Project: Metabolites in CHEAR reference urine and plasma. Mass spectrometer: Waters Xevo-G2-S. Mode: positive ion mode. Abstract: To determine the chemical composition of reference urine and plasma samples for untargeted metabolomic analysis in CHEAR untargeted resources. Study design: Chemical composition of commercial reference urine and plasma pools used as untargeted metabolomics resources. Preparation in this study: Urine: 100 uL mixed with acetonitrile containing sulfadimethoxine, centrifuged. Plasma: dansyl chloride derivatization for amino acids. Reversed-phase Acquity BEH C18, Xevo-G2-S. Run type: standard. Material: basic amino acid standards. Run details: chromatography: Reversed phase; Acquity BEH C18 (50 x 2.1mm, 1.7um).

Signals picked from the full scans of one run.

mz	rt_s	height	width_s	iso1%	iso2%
523.086	298	2.5e2	6	-	-
221.022	299	7.0e2	14	-	-
122.543	299	6.7e2	11	-	-
254.051	299	6.4e2	8	-	-
111.023	299	6.2e2	8	-	-
271.036	299	4.6e2	12	-	-
184.038	299	3.7e2	6	-	-
502.120	299	3.5e2	10	-	-
168.010	299	2.7e2	10	-	-
178.119	300	9.6e2	16	-	-
259.020	300	9.4e2	11	-	-
501.102	300	9.1e2	8	-	-
353.986	300	5.2e2	9	-	-
138.991	300	4.1e2	9	-	-
81.524	300	3.6e2	7	-	-
186.541	301	9.8e2	11	-	-
280.105	301	6.2e2	6	-	-
413.102	301	6.2e2	11	-	-
194.526	301	4.8e2	10	-	-
141.983	301	4.6e2	11	-	-
158.005	301	4.0e2	14	-	-
601.016	301	3.8e2	30	-	-
292.022	302	4.4e2	16	-	-
372.047	302	3.5e2	9	-	-
168.018	302	3.4e2	10	-	-
138.001	302	3.3e2	6	-	-
135.993	302	2.5e2	9	-	-
140.071	302	2.4e2	5	-	-
122.553	303	1.0e3	8	-	-
157.088	303	9.6e2	12	-	-
654.096	303	3.5e2	4	-	-
170.096	304	1.0e3	3	-	-
110.024	304	7.4e2	11	-	-
350.985	305	4.1e2	5	-	-
194.025	305	3.5e2	16	-	-
526.104	305	2.4e2	9	-	-
118.091	306	8.7e2	5	-	-
143.994	306	8.4e2	20	-	-
239.065	306	6.1e2	7	-	-
525.115	306	5.7e2	11	-	-
